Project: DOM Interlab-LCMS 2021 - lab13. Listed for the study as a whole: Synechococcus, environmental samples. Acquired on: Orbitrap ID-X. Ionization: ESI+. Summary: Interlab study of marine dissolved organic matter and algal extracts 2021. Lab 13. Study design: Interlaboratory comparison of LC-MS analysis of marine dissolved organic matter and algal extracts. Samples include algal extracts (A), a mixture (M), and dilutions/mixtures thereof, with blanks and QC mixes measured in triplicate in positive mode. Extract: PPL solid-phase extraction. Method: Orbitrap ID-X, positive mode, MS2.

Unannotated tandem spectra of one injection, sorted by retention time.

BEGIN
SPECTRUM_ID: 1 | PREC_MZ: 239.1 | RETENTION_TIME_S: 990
63.0[8]
89.1[100]
89.7[5]
91.1[30]
111.1[5]
115.1[6]
116.6[6]
130.1[15]
133.2[40]
153.1[6]
173.5[28]
179.4[6]
199.1[5]
239.4[9]
END

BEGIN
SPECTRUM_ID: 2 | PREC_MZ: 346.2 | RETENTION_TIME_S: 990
63.0[8]
75.1[4]
91.1[100]
130.1[20]
144.4[4]
146.8[7]
146.9[6]
173.5[4]
173.5[7]
175.0[4]
205.3[4]
237.1[12]
256.6[4]
346.6[5]
END

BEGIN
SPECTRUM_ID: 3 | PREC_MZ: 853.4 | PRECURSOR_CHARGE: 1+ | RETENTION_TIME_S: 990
173.5[25]
183.3[24]
227.2[12]
251.5[14]
313.6[100]
314.6[24]
337.6[29]
353.6[26]
354.6[14]
539.8[20]
576.1[27]
592.1[62]
593.1[73]
594.1[47]
END

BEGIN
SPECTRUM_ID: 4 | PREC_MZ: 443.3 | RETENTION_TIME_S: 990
91.1[100]
130.1[5]
153.7[3]
159.1[39]
173.5[11]
217.1[5]
227.2[23]
239.1[21]
240.1[3]
258.5[3]
261.1[15]
279.2[3]
282.4[3]
307.2[26]
END

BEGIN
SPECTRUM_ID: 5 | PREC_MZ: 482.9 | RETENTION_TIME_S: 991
89.1[60]
90.2[4]
130.2[5]
133.2[50]
134.2[3]
173.5[3]
177.3[16]
195.3[3]
239.4[5]
283.5[100]
284.5[13]
465.8[7]
466.8[3]
482.9[5]
END

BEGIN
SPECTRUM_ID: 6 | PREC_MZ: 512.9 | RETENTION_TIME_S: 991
89.1[87]
91.1[17]
133.2[76]
159.1[6]
177.3[27]
227.2[9]
239.4[6]
283.5[17]
309.2[13]
327.5[100]
328.5[20]
495.9[10]
496.9[7]
512.9[18]
END

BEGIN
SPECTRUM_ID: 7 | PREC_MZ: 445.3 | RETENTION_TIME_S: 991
73.3[5]
81.0[5]
83.6[5]
91.1[100]
103.4[5]
159.1[36]
173.5[29]
212.8[5]
227.2[26]
241.1[18]
263.1[9]
309.2[29]
365.0[5]
404.6[5]
END

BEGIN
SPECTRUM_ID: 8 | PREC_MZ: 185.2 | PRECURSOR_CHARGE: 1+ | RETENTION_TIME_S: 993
59.0[5]
62.0[8]
117.1[52]
118.1[58]
121.1[23]
140.1[87]
141.1[100]
144.1[50]
145.1[5]
162.1[6]
173.5[10]
181.2[6]
182.2[9]
185.2[14]
END

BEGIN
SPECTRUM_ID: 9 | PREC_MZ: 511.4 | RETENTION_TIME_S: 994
89.1[11]
91.1[100]
133.2[10]
145.3[5]
146.8[6]
159.1[53]
173.5[7]
227.2[49]
239.1[22]
261.1[17]
279.2[7]
307.2[72]
339.6[5]
511.8[8]
END

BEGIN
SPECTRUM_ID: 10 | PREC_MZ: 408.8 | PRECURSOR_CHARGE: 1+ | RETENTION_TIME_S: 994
79.8[3]
89.1[40]
107.2[5]
130.2[3]
133.2[26]
151.2[6]
173.5[4]
173.5[5]
177.3[3]
195.3[100]
196.3[5]
197.4[7]
296.0[3]
391.7[4]
END

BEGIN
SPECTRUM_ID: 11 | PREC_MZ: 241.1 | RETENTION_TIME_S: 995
57.2[4]
57.8[4]
65.0[25]
76.9[4]
91.1[100]
91.1[5]
107.3[4]
124.5[5]
129.0[4]
159.1[25]
173.5[28]
173.5[13]
200.4[5]
200.4[22]
END

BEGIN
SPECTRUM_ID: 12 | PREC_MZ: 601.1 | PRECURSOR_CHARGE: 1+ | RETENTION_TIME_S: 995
89.1[16]
133.2[14]
134.2[4]
146.8[4]
146.9[3]
173.5[5]
357.5[8]
415.7[5]
416.7[10]
493.6[4]
504.6[3]
560.1[6]
561.1[100]
562.1[31]
END

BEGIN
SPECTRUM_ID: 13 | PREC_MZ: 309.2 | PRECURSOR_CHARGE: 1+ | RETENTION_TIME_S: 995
59.1[11]
81.2[2]
88.2[2]
91.1[100]
108.4[2]
110.5[2]
126.6[2]
159.1[23]
163.3[2]
173.5[12]
173.5[9]
227.2[4]
309.4[11]
309.5[4]
END

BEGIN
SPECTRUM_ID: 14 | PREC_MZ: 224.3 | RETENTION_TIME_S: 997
93.2[50]
114.1[100]
121.2[20]
132.1[32]
142.1[33]
155.1[97]
156.1[42]
160.1[32]
165.2[33]
178.1[24]
179.2[63]
183.2[74]
201.2[62]
224.4[84]
END

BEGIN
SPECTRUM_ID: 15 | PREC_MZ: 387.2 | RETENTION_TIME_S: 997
63.0[9]
91.1[100]
130.1[27]
173.5[17]
207.0[5]
225.7[5]
233.4[5]
239.1[11]
242.4[5]
278.2[10]
325.7[8]
326.7[8]
387.6[7]
387.6[21]
END

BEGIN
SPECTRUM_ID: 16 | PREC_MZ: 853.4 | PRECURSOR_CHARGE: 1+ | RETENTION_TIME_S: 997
169.3[6]
173.5[12]
183.3[28]
227.2[6]
251.5[14]
279.5[14]
313.6[65]
314.6[21]
353.6[34]
354.6[12]
583.8[7]
592.1[100]
593.1[97]
853.3[7]
END

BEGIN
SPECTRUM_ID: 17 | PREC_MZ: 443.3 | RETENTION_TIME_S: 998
91.1[100]
159.1[39]
173.5[6]
217.1[6]
227.2[24]
239.1[19]
239.6[2]
261.1[16]
263.2[2]
279.2[4]
294.0[2]
307.2[26]
321.2[2]
443.6[2]
END

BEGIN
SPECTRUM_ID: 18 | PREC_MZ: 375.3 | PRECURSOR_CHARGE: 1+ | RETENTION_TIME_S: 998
91.1[100]
130.1[10]
159.1[20]
173.5[11]
183.2[3]
227.2[6]
239.1[19]
252.3[3]
261.1[6]
289.2[5]
294.2[3]
307.2[5]
312.2[7]
335.2[7]
END

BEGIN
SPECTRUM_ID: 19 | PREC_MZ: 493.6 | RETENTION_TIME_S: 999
91.1[19]
130.1[12]
140.2[7]
173.5[38]
299.3[7]
357.5[100]
358.5[19]
398.6[29]
425.6[34]
429.6[7]
447.6[8]
452.6[17]
453.6[21]
493.7[10]
END

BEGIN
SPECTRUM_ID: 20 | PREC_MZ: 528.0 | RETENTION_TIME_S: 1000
81.0[7]
89.1[100]
91.1[18]
133.2[84]
134.2[13]
173.5[31]
177.3[29]
195.3[8]
221.4[9]
227.2[10]
327.5[67]
328.5[48]
329.5[12]
528.0[16]
END

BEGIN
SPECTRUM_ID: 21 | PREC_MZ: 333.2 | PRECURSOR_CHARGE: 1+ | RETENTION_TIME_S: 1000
89.1[13]
165.2[26]
173.5[15]
173.5[21]
179.1[11]
197.1[46]
207.1[18]
207.1[13]
220.1[13]
251.1[21]
269.1[100]
287.2[26]
292.2[35]
310.2[11]
END

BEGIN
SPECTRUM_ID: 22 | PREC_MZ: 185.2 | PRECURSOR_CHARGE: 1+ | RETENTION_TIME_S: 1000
58.0[6]
59.0[5]
62.0[12]
99.1[5]
117.1[54]
118.1[64]
121.1[25]
140.1[100]
141.1[100]
144.1[58]
173.5[5]
181.2[7]
182.2[6]
185.2[12]
END

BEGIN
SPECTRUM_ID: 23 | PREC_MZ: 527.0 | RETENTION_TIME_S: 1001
89.1[80]
91.1[8]
130.2[6]
133.2[73]
173.5[9]
173.5[6]
177.3[21]
221.4[6]
283.5[5]
323.2[6]
327.5[100]
328.5[17]
509.9[5]
527.0[16]
END

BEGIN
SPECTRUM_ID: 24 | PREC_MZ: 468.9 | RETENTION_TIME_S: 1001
89.1[72]
91.1[11]
133.2[54]
173.5[16]
177.3[17]
185.1[4]
195.3[4]
239.1[12]
239.4[11]
283.5[100]
284.5[11]
333.1[5]
451.8[6]
468.9[7]
END

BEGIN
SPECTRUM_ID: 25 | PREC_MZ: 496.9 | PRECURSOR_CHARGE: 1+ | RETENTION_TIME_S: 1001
89.1[60]
91.1[4]
133.2[50]
151.2[4]
173.5[5]
177.3[18]
195.3[4]
197.4[4]
239.4[5]
283.5[100]
284.5[20]
357.5[8]
479.9[7]
496.9[5]
END

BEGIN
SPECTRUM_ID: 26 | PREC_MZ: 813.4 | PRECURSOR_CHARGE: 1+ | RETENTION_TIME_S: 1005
95.2[4]
109.2[3]
173.5[5]
191.2[2]
239.5[7]
257.5[2]
313.6[100]
314.6[24]
331.6[2]
465.7[5]
539.8[15]
540.8[7]
552.1[40]
553.1[26]
END

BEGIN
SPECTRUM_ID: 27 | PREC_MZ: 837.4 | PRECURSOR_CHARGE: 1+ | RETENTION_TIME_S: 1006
95.2[7]
173.5[27]
239.5[7]
263.5[15]
313.6[100]
314.6[36]
337.6[38]
338.6[13]
539.8[12]
540.8[7]
563.8[7]
576.1[26]
577.1[20]
593.1[8]
END

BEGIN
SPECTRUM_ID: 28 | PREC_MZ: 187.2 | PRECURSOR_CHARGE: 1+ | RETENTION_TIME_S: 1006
63.0[20]
88.1[38]
119.1[59]
120.1[73]
122.1[21]
123.1[15]
142.1[100]
143.1[99]
145.1[48]
146.1[42]
173.5[23]
173.5[27]
187.2[15]
187.3[20]
END

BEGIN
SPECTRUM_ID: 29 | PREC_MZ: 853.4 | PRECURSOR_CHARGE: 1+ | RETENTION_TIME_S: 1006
95.2[9]
173.5[13]
173.5[29]
183.3[17]
313.6[100]
314.6[25]
337.6[21]
353.6[16]
354.6[15]
539.8[17]
576.1[31]
592.1[44]
593.1[72]
594.1[57]
END

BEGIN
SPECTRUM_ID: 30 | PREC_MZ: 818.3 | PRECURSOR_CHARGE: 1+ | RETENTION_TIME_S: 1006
173.5[22]
231.2[2]
276.2[2]
313.6[3]
335.6[2]
353.6[16]
354.6[3]
579.9[12]
580.9[6]
592.1[100]
592.1[3]
593.1[61]
690.9[2]
818.3[49]
END

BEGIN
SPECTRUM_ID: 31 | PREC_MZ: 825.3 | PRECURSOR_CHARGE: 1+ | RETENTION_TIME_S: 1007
109.2[4]
125.2[7]
155.3[9]
173.5[17]
223.4[7]
233.4[4]
251.4[20]
313.6[64]
314.6[16]
325.6[31]
326.6[7]
539.8[6]
564.0[100]
565.0[71]
END

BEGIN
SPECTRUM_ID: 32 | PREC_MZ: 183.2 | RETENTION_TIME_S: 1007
57.0[5]
60.0[29]
73.0[3]
95.2[2]
101.1[29]
114.1[23]
119.1[100]
129.1[4]
132.1[3]
140.1[2]
141.1[3]
142.1[4]
142.1[76]
155.1[5]
END

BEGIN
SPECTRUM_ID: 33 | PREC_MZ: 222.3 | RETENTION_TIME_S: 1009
58.1[49]
91.1[35]
112.1[36]
113.1[47]
118.1[15]
119.2[50]
135.2[29]
140.1[24]
141.1[40]
159.1[19]
163.2[32]
173.5[14]
178.3[35]
222.3[100]
END

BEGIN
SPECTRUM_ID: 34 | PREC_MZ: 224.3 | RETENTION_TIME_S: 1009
93.2[31]
114.1[100]
121.2[12]
132.1[14]
138.1[15]
142.1[48]
155.1[20]
156.1[19]
160.1[17]
165.2[20]
178.1[12]
183.2[19]
201.2[16]
224.4[46]
END

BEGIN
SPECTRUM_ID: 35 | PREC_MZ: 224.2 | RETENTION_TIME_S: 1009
93.2[50]
114.1[100]
121.2[21]
132.1[31]
142.1[28]
155.1[87]
156.1[26]
160.1[31]
165.2[31]
178.1[17]
179.2[44]
183.2[69]
201.2[36]
224.4[76]
END

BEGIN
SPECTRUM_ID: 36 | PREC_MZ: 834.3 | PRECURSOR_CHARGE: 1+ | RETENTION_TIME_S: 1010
173.5[80]
253.8[11]
277.5[52]
278.5[13]
279.4[9]
313.6[65]
314.6[18]
335.6[12]
351.6[30]
381.3[9]
398.2[10]
415.0[9]
590.1[100]
591.1[69]
END

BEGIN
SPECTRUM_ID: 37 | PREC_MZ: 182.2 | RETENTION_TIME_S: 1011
56.0[4]
58.0[8]
99.1[4]
113.1[6]
117.1[31]
118.1[4]
118.1[10]
126.1[6]
140.1[100]
141.1[5]
141.1[6]
141.1[26]
141.3[8]
154.1[4]
END

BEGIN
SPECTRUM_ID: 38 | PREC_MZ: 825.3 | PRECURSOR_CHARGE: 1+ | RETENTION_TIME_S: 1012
125.2[6]
155.3[8]
173.5[23]
223.4[5]
251.4[19]
252.5[6]
313.6[51]
314.6[14]
325.6[28]
326.6[7]
539.8[5]
564.0[100]
565.0[70]
825.3[4]
END

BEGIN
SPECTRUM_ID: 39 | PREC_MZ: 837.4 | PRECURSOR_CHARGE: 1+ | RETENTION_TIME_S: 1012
173.5[22]
239.5[7]
245.5[9]
263.5[13]
313.6[100]
314.6[34]
337.6[33]
338.6[11]
539.8[16]
540.8[8]
563.8[6]
576.1[26]
577.1[22]
593.1[7]
END

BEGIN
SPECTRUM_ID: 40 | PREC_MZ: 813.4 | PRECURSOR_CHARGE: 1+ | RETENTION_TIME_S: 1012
95.2[4]
109.2[3]
123.2[2]
173.5[4]
191.2[2]
239.5[9]
257.5[2]
313.6[100]
314.6[27]
465.7[5]
539.8[14]
540.8[7]
552.1[42]
553.1[25]
END

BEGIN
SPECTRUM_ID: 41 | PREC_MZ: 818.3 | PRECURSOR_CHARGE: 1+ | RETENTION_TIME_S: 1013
173.5[7]
173.5[50]
173.6[28]
173.6[8]
251.3[7]
313.6[10]
353.6[15]
391.6[8]
442.4[8]
465.5[8]
581.9[8]
592.1[62]
593.1[100]
594.1[52]
END

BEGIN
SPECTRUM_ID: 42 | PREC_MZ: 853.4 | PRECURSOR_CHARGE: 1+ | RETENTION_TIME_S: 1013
95.2[6]
169.3[5]
173.5[20]
183.3[25]
251.5[15]
261.5[5]
279.5[13]
313.6[55]
314.6[19]
353.6[26]
354.6[13]
539.8[5]
592.1[93]
593.1[100]
END

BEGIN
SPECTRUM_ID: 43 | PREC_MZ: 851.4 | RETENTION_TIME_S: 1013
151.3[12]
173.5[56]
173.5[87]
203.3[11]
262.1[11]
277.5[44]
283.8[12]
313.6[58]
351.6[42]
483.3[11]
583.8[39]
590.1[64]
591.1[100]
683.1[12]
END

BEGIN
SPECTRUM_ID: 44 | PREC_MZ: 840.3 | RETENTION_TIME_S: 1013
173.5[7]
265.5[7]
313.6[63]
314.6[35]
315.6[9]
329.4[7]
339.6[26]
340.6[23]
540.8[6]
578.1[21]
579.1[43]
583.8[45]
584.8[24]
840.3[100]
END

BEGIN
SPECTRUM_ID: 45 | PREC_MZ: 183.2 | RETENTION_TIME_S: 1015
57.0[7]
60.0[33]
73.0[5]
95.2[5]
98.1[3]
101.1[30]
114.1[38]
119.1[100]
129.1[6]
132.1[7]
140.1[3]
142.1[6]
142.1[79]
155.1[8]
END

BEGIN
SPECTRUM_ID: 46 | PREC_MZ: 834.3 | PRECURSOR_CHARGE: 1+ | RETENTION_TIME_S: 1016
173.5[55]
173.5[56]
179.3[14]
213.4[11]
277.5[60]
278.5[19]
313.6[65]
314.6[19]
351.6[31]
352.6[19]
423.3[11]
590.1[100]
591.1[93]
793.9[11]
END

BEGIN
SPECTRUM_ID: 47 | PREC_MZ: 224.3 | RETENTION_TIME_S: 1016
93.2[41]
114.1[100]
121.2[17]
132.1[31]
142.1[32]
155.1[96]
156.1[22]
160.1[32]
165.2[26]
178.1[12]
179.2[30]
183.2[68]
201.2[25]
224.4[64]
END

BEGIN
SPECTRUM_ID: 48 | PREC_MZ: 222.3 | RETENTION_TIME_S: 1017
58.1[54]
91.1[29]
97.1[15]
112.1[41]
113.1[40]
119.2[52]
135.2[40]
140.1[21]
141.1[53]
159.1[26]
163.2[24]
178.3[37]
182.2[17]
222.3[100]
END

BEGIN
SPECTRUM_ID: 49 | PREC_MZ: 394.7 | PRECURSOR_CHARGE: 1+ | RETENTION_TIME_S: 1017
89.1[56]
93.4[5]
133.2[27]
146.8[8]
146.9[6]
158.0[6]
173.5[9]
177.3[7]
195.3[100]
196.3[5]
209.0[6]
212.2[5]
377.7[8]
394.7[15]
END

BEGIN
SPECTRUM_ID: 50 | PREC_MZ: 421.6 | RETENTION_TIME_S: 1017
73.9[3]
81.0[4]
88.5[3]
89.1[5]
91.1[5]
149.2[3]
173.5[19]
221.3[6]
221.4[3]
231.0[3]
341.6[100]
342.6[18]
372.4[3]
421.5[3]
END

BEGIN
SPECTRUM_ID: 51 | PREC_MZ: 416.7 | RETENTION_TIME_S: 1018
71.2[9]
85.2[9]
89.1[38]
91.1[8]
130.2[6]
133.2[12]
151.2[56]
163.4[5]
173.5[21]
219.3[5]
225.3[5]
304.5[5]
319.6[100]
320.6[18]
END

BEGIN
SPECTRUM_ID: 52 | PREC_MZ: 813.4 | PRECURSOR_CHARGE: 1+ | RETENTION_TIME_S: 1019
95.2[7]
173.5[16]
239.5[8]
284.5[5]
313.6[100]
314.6[68]
315.6[31]
540.8[13]
541.8[14]
542.8[8]
552.0[19]
553.1[31]
554.1[41]
555.1[10]
END

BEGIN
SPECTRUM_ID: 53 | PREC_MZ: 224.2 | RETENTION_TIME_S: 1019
57.0[10]
93.2[24]
98.1[11]
114.1[100]
132.1[14]
138.1[10]
142.1[51]
155.1[18]
156.1[14]
160.1[19]
165.2[17]
183.2[16]
201.2[11]
224.4[40]
END

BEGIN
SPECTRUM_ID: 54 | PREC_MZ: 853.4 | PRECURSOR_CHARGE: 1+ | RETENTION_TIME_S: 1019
95.2[5]
169.3[7]
183.3[18]
184.3[5]
251.5[13]
279.5[13]
280.5[5]
313.6[66]
314.6[19]
353.6[34]
354.6[11]
539.8[5]
592.1[100]
593.1[100]
END

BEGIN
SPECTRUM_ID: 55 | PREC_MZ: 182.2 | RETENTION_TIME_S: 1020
56.0[6]
58.0[9]
99.1[22]
100.1[4]
113.1[12]
117.1[57]
118.1[4]
118.1[8]
118.1[20]
126.1[9]
140.1[100]
141.1[5]
141.1[28]
141.3[9]
END

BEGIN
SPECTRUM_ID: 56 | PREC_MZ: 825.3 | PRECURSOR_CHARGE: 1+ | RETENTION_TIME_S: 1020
109.2[6]
173.5[12]
251.4[13]
252.5[8]
271.5[12]
313.6[100]
314.6[24]
325.6[20]
326.6[12]
327.6[31]
539.8[10]
564.0[37]
565.0[71]
566.0[67]
END

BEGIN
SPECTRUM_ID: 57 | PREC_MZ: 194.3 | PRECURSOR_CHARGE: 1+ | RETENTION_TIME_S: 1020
58.1[30]
72.0[4]
89.1[5]
102.1[5]
107.2[11]
112.1[13]
112.1[3]
113.1[4]
130.1[14]
135.2[98]
153.2[7]
173.5[4]
173.5[4]
194.3[100]
END
